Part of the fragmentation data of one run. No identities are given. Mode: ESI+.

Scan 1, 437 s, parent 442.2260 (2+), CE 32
72.0810 264
73.2493 68
88.0387 115
110.0712 434
134.0452 336
136.0760 999
201.1266 99
208.5051 74
233.1131 92
301.1308 159
302.8131 97
315.1988 167
419.2223 229
419.7312 101
424.2527 161
433.2225 109
633.3286 101
702.3809 148

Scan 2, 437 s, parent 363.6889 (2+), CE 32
110.0715 999
122.0718 233
136.0754 757
165.0544 242
167.0919 333
178.0616 341
182.0817 232
195.0874 742
209.1015 214
297.1843 457
315.1959 538
317.1663 176
319.1432 161
334.6793 181
345.6786 244
346.1862 172
370.1945 275
376.1629 280

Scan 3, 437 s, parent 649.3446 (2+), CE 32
110.0715 835
120.0806 119
129.1025 385
136.0750 122
141.1036 104
156.0770 485
201.1235 999
202.1267 167
229.1180 113
460.2815 293
461.2871 152
642.3633 122
642.6920 423
643.0225 196
643.3500 108
649.3419 288
857.9955 138
858.4821 151

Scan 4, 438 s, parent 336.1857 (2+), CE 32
110.0714 431
119.0493 80
136.0759 999
137.0790 74
156.0770 605
201.1257 55
299.2009 96
301.1297 93
304.1790 70
309.1741 99
313.1822 82
318.1746 182
318.6770 74
319.1411 277
444.2843 135
462.3078 108
472.2806 82
490.2860 75

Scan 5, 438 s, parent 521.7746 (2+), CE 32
84.0445 999
84.0807 346
86.0964 851
101.0705 297
102.0554 277
110.0714 507
120.0813 518
129.1023 620
132.1020 223
197.1290 157
243.1363 155
587.3168 171
587.8165 160
613.8243 348
614.3284 381
651.3462 267
651.8509 265
715.3711 197

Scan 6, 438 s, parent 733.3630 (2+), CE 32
119.0817 690
129.1025 794
136.0760 351
195.0769 272
226.1225 305
230.1138 693
244.1389 478
245.0771 475
261.1166 292
345.1408 360
358.1630 449
407.1922 255
474.1846 262
504.2407 784
667.3044 999
733.3680 381
766.3748 574
879.4565 335

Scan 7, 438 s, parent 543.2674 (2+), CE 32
84.0446 163
84.0813 144
86.0965 999
110.0715 927
129.1024 187
136.0758 509
147.1127 171
156.0767 161
201.1237 261
247.1072 498
266.1611 178
275.1032 197
284.1728 278
348.7030 150
390.1313 213
468.2935 164
543.2686 964
583.3214 582

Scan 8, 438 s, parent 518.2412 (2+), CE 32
72.0809 480
74.0602 354
84.0444 392
86.0965 520
115.0503 395
157.0611 999
175.0717 638
185.1653 321
188.0708 726
203.0661 877
205.0974 482
231.0959 261
408.2069 242
417.2105 304
509.2379 465
603.3261 834
732.3674 496
833.4166 677

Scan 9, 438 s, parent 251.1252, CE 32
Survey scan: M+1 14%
98.9834 152
174.9552 85
174.9903 84
176.9691 81
188.9687 684
192.9649 125
193.0837 999
204.9665 120
206.9800 948
218.9803 616
236.9915 685

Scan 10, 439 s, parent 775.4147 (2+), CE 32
110.0714 430
120.0813 152
129.1024 232
130.0505 84
136.0753 110
147.0768 78
185.1648 107
195.0860 48
201.1252 74
213.1622 61
235.1473 40
439.9242 42
572.2900 37
694.3600 37
769.0457 39
771.3660 37
775.4124 999
1209.6149 67

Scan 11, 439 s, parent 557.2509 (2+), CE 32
84.0445 150
84.0808 227
86.0966 283
101.0710 60
110.0718 411
120.0810 180
129.1030 223
136.0752 100
201.1233 45
226.1187 41
442.7086 72
506.7292 43
526.2416 54
538.3381 55
548.2670 46
548.7405 91
549.2535 43
557.2500 999

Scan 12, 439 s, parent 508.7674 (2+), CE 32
72.0808 97
84.0443 43
84.0806 47
86.0967 95
110.0716 364
111.0745 48
129.1022 52
133.0610 111
136.0748 36
156.0767 232
157.0806 48
201.1220 33
204.0990 47
444.2796 188
462.2955 168
488.2728 41
490.2825 999
491.2836 82

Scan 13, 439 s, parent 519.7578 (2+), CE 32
74.0600 436
84.0445 593
84.0807 456
86.0964 999
110.0716 522
115.0508 341
129.1024 468
157.0619 748
175.0717 529
188.0720 622
203.0653 526
205.0990 320
501.2400 295
510.2384 527
604.3263 421
605.3257 490
734.3674 433
835.4150 641

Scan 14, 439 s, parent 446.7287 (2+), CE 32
70.0653 205
84.0802 212
86.0970 320
110.0718 355
129.1031 207
446.7333 999

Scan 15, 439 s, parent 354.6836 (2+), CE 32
84.0445 530
101.0718 216
110.0715 999
122.0717 139
129.0676 254
136.0760 564
148.1123 169
167.0926 221
178.0624 141
195.0882 394
209.1034 163
251.1508 201
297.1841 239
315.1986 216
319.1423 150
345.6813 218
354.6848 179
376.1632 151

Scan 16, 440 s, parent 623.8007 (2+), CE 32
86.0965 999
101.0711 359
102.0548 136
110.0715 792
120.0809 760
129.1022 630
136.0759 448
182.0811 151
185.1644 221
201.1233 236
203.1032 165
223.1089 393
231.0980 201
251.1047 149
292.1291 253
293.1142 128
604.8224 107
620.9111 93

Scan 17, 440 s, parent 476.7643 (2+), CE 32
84.0445 413
86.0965 999
101.0711 272
110.0715 314
129.0662 124
132.1022 189
223.1557 246
245.1864 145
251.1503 273
281.6400 185
290.6458 119
299.1594 158
354.6749 208
452.2272 118
469.2534 90
580.2841 148
708.3430 369
709.3406 93

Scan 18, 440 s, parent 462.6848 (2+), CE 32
72.0808 103
84.0447 149
86.0960 102
102.0553 158
110.0712 102
239.1030 103
382.6557 194
396.6629 104
400.2474 88
405.6662 89
409.1755 99
418.1793 732
418.6808 230
432.2448 116
454.1718 999
454.6735 314
462.6842 904
494.2252 84

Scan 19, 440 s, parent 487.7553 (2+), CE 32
84.0808 202
86.0965 428
110.0715 999
129.1024 245
156.0771 389
201.1236 735
202.1267 141
223.1560 158
251.1509 148
442.2727 108
462.2962 138
487.7553 465
566.9966 118
572.6843 96
572.9985 611
573.3246 390
573.6494 129
724.3630 200

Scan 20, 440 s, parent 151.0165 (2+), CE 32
56.9425 103
72.9372 349
74.9528 140
84.9598 38
86.9532 221
88.9323 99
88.9685 377
89.9399 62
90.9478 218
102.9478 150
104.9634 999
118.9428 131
118.9791 205
119.0191 49
122.9740 120
132.9585 95
136.9538 41
136.9896 108

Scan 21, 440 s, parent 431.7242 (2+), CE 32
70.0652 474
74.0603 75
84.0449 86
86.0971 245
102.0551 79
110.0716 96
120.0653 218
120.0817 999
255.1081 123
267.1334 134
272.1380 106
284.6624 109
386.1775 372
414.8250 76
422.7222 178
568.3168 125
596.3178 246
743.3532 87

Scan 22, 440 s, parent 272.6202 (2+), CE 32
60.0811 47
85.0285 999
86.0319 34
111.0807 263
129.0913 156
144.1022 31
156.0768 56
202.9120 43
213.1122 579
214.1155 63
258.9007 85

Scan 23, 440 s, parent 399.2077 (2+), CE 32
68.1329 290
70.0655 584
84.0446 763
86.0964 481
91.7008 264
110.0714 999
164.2629 440
201.1231 535
221.1033 654
249.0973 830
297.1862 341
302.7807 479
315.1966 505
399.2115 948
430.1825 547
648.5626 372

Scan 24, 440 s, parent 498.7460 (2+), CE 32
72.0811 68
84.0443 65
84.0810 87
86.0966 105
110.0717 131
120.0814 34
129.1021 93
187.1082 43
385.6649 35
442.2068 133
442.7069 43
462.3046 82
480.3188 217
498.7470 999
593.6630 65
593.9958 42
861.4247 40
974.5047 75

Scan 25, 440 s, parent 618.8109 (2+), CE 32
86.0965 999
101.0709 88
102.0549 71
110.0715 251
120.0810 389
129.1025 478
133.0614 92
136.0759 419
185.1644 72
226.1199 84
233.1644 207
245.0768 77
261.1580 118
556.2880 76
637.8171 204
638.3192 133
687.3510 198
687.8439 72

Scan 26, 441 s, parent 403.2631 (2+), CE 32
66.2084 198
84.0448 576
84.0810 999
86.0969 588
88.0388 485
101.1081 205
110.0715 602
129.1028 499
150.3970 234
260.1216 192
394.2501 367
403.2602 819

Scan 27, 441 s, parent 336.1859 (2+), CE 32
50.5296 99
70.9641 107
84.0448 305
86.0963 905
110.0716 807
136.0757 687
156.0764 999
157.0812 155
218.8686 169
302.1356 125
318.1086 206
319.1417 433
320.1427 199
322.9100 130
356.0133 135
381.6378 263
444.2806 124

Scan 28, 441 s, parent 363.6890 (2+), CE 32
81.2067 563
110.0712 883
113.9614 643
126.5128 715
136.0752 763
195.0866 632
216.1294 999
302.7735 722

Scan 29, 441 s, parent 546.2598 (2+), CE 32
84.0441 260
84.0809 246
86.0962 423
87.0558 258
110.0717 470
120.0813 999
129.1022 447
136.0759 314
173.1286 655
186.1238 776
267.1336 245
399.1959 261
462.2999 237
662.8355 193
712.3706 725
712.8720 489
719.8843 425
825.3925 210

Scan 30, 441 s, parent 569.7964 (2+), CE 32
84.0444 999
86.0964 422
101.0710 636
102.0549 264
110.0713 340
130.0501 318
136.0757 650
148.0604 400
200.1031 280
241.0823 239
258.1080 394
259.0920 404
367.2089 468
387.7176 287
452.2973 270
480.2931 518
792.4365 574
863.4793 318

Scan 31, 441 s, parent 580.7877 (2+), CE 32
84.0445 46
84.0807 31
86.0964 110
101.0711 32
110.0713 110
120.0808 47
129.1024 36
136.0758 55
183.1127 68
223.1553 37
251.1496 35
350.1806 34
516.2657 112
516.7643 50
552.2439 33
572.2760 23
580.7886 999
681.2767 52

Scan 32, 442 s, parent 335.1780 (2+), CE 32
52.7318 54
53.1078 51
86.0958 64
110.0712 420
123.8209 67
136.0759 237
156.0768 999
257.9830 61
297.1862 151
299.2011 102
301.1304 201
302.7820 81
315.1988 149
317.0835 86
317.2083 150
319.1395 519
320.1421 94
539.6427 70

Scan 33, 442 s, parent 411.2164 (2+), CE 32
60.0443 119
70.3433 98
84.0442 799
86.0965 999
101.0707 525
110.0718 887
121.1833 101
129.0665 173
160.5572 114
223.1549 290
235.1070 135
251.1484 346
281.6412 149
290.1617 138
302.7918 228
452.2240 129

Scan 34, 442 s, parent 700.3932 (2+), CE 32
101.0710 654
129.1024 859
130.0494 251
147.0767 483
185.1650 999
213.1595 546
226.1187 451
231.0975 323
243.1440 479
259.0930 243
275.1714 460
341.2184 246
389.2143 614
488.2886 525
585.3103 298
587.3527 265
912.5063 241
1059.5745 402

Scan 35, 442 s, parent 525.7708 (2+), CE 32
84.0445 780
84.0812 450
86.0964 714
101.0709 196
102.0546 152
110.0716 999
120.0809 159
129.1023 556
132.1018 126
136.0753 235
173.1275 134
201.1236 488
345.1102 184
444.2810 139
516.7683 281
525.7732 534
672.3337 274
672.6590 200

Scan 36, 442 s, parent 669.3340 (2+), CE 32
101.0711 125
110.0715 999
119.0817 291
120.0812 256
129.1024 532
136.0753 326
156.0763 137
195.0788 139
201.1240 219
226.1211 131
230.1130 218
244.1326 215
245.0767 181
358.1604 163
376.1825 180
460.2861 141
539.2451 201
638.3232 129

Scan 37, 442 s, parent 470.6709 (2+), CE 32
72.0808 542
84.0440 325
84.0812 411
86.0965 999
87.0553 106
102.0551 270
110.0717 541
120.0806 170
129.1019 361
130.0496 117
136.0756 551
147.1105 112
245.0754 114
329.6494 147
330.1552 116
426.1647 155
430.1609 160
593.2989 111

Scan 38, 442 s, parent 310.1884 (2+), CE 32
69.0702 108
86.0964 999
96.2375 84
110.0719 315
144.9578 99
156.0771 693
173.1015 81
196.3051 109
208.8840 160
251.1581 87
264.8766 114
269.1620 209
292.1812 346
292.6800 91
302.7804 87
315.1962 206
470.2627 266
488.2758 271

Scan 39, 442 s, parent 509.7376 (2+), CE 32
83.0605 62
86.0966 58
95.0602 111
110.0715 999
111.0751 232
112.0871 77
127.3150 53
156.0769 431
157.0799 133
427.2783 45
445.2898 144
463.2996 910
464.2971 105
465.3155 85
491.2956 138
494.7342 80
500.7362 55
509.7398 308

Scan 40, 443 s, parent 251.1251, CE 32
84.9594 76
154.9554 79
174.9542 73
188.9686 537
193.0828 254
202.9852 104
204.9645 139
206.9798 999
218.9798 541
220.9980 161
236.9906 672
251.1285 796

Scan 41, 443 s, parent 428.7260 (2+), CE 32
84.0447 479
101.0715 272
103.0389 140
110.0714 418
136.0760 999
182.0824 172
221.1043 340
249.0985 304
299.2010 280
317.2125 215
350.6875 168
356.6895 143
364.6898 151
373.6926 338
393.1976 202
420.2135 229
428.7245 481
462.2982 189

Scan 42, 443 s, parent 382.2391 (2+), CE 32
55.2550 296
63.6859 299
70.0652 424
72.4162 267
110.0708 999
202.8735 484
206.1284 470
220.8805 322
302.7953 371
323.7030 400
332.7033 884
373.2349 660
375.4178 558
645.4534 334

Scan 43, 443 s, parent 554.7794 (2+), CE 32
84.0445 206
84.0808 277
86.0965 598
101.0708 117
110.0715 184
120.0808 162
129.1023 692
136.0757 513
173.1286 999
186.1235 130
201.1238 180
217.0821 278
244.1296 111
245.0768 379
358.1628 156
490.2650 151
730.8766 347
731.3667 253

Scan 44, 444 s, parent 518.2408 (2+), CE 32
72.0806 301
74.0598 318
84.0441 577
84.0802 445
86.0964 999
110.0721 924
120.0811 841
129.1025 668
136.0750 359
157.0608 734
175.0715 455
188.0712 581
203.0651 623
205.0971 390
509.2353 485
518.2427 407
603.3216 554
732.3575 409

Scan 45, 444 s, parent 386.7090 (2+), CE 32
56.0499 245
74.0602 999
84.0437 190
86.0964 261
104.1047 161
110.0716 416
125.6399 155
136.0767 627
138.9404 151
156.0769 368
192.1035 180
363.7104 383
368.6968 881
369.2029 236
377.7062 234
462.2990 196
575.2592 161
653.3616 339

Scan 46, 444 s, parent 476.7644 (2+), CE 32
84.0442 373
84.0806 96
86.0965 999
101.0707 163
110.0715 453
129.0661 89
129.1019 97
132.1021 89
223.1561 175
225.1000 87
245.1848 93
251.1531 139
281.6388 114
290.6480 86
299.1576 120
354.6796 127
452.2192 92
708.3378 234

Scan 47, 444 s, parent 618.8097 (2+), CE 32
86.0965 394
129.1024 370
136.0759 186
181.0607 104
217.0820 462
226.1205 162
244.1339 240
245.0770 999
261.1145 101
358.1610 684
359.1631 88
407.1924 107
471.2459 262
504.2404 214
667.3054 461
668.3092 107
766.3738 231
879.4564 89

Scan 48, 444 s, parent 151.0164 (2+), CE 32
56.9425 107
72.9372 330
74.9528 152
84.9597 42
86.9532 278
88.9323 99
88.9685 488
89.9400 59
90.9478 179
100.9322 49
102.9478 157
104.9634 999
118.9430 134
118.9789 242
119.0184 59
122.9740 99
132.9584 97
136.9897 98

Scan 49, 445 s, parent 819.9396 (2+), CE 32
120.0812 30
129.1024 303
130.0497 35
136.0758 279
147.0764 58
173.1286 245
186.1239 96
201.1235 91
216.0988 46
217.0817 30
234.1080 72
419.2232 51
490.2612 59
719.8822 30
746.9133 34
810.9220 30
819.9358 999
1149.6272 32

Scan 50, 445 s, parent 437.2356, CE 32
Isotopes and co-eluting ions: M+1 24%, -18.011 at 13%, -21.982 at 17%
84.0812 6
110.0718 13
136.0759 6
159.0898 6
437.2359 999

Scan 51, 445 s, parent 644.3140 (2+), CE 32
101.0708 147
110.0715 817
129.1023 381
130.0502 171
136.0756 261
147.0766 139
201.1237 517
247.1082 216
251.1520 99
266.1626 150
275.1020 97
349.2082 97
390.1278 110
635.3184 110
644.3162 999
776.4098 93
776.7455 100
785.4155 150

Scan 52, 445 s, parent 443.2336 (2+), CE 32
64.6838 71
69.1713 73
72.0807 170
84.0445 106
84.0804 109
86.0959 216
88.0389 131
110.0711 382
134.0447 181
136.0758 999
215.8507 86
302.7650 95
411.2246 92
420.2288 175
426.1172 127
426.2643 78
462.3093 105

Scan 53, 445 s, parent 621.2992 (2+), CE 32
86.0965 428
91.0544 85
101.0708 168
102.0553 107
110.0714 999
119.0490 72
120.0809 258
129.0665 68
129.1024 563
130.0492 81
136.0757 630
147.0768 77
173.1284 299
201.1237 145
213.0946 124
216.0987 106
237.1255 143
735.3696 91

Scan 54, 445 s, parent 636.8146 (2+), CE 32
101.0710 226
102.0549 208
110.0714 999
116.0709 116
120.0809 621
129.1023 525
130.0499 442
136.0753 356
147.0766 417
161.0921 184
189.0866 133
209.0985 102
226.1221 102
245.0763 121
249.0951 105
266.1245 108
468.7519 123
694.8562 123

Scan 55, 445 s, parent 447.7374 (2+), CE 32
82.1456 160
86.0980 455
88.0403 142
110.0724 465
129.1028 200
201.1233 999
224.3462 157
253.9709 170
683.8759 175

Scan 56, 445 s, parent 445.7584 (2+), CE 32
70.0652 649
84.0813 294
86.0958 516
110.0714 467
123.2317 240
129.1019 246
136.0760 494
141.1039 231
213.0858 320
302.7706 312
385.8120 255
428.1319 999
429.1285 236
609.3318 378

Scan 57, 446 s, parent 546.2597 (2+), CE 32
120.0813 999
121.0847 61
183.1489 58
249.1235 114
267.1338 265
356.6539 106
390.6840 73
399.1989 369
399.7002 116
413.1969 88
501.2076 119
537.2553 104
587.2516 72
615.2482 415
616.2529 86
797.3907 117
825.3860 357
826.3872 108

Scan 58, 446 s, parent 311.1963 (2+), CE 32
52.1046 323
96.9378 443
107.4388 270
110.0720 423
146.9750 444
202.6740 260
202.9521 309
206.8684 422
208.8873 557
218.8689 673
236.8775 369
284.8810 693
296.9192 999

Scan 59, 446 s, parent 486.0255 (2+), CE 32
84.0809 193
86.0964 467
88.0394 162
110.0715 661
129.1025 310
141.1020 97
156.0771 380
183.1132 104
201.1237 999
229.1175 105
530.9606 89
565.9893 154
566.3187 113
566.6509 102
571.6680 144
571.9935 266
572.3265 160
572.6587 263

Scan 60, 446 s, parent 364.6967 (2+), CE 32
86.0964 218
110.0712 893
136.0758 999
159.1176 181
167.0927 148
182.0818 157
195.0880 509
295.1738 263
299.2031 178
317.2134 163
323.6852 146
337.6824 150
346.6856 301
347.1845 185
355.6940 196
376.1596 397
444.2891 165
653.3480 175

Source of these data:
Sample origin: Homo sapiens
Mass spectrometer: Thermo Q Exactive HF-X Orbitrap
Clinical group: low semen quality
Material: seminal plasma
Birth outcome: Live birth
This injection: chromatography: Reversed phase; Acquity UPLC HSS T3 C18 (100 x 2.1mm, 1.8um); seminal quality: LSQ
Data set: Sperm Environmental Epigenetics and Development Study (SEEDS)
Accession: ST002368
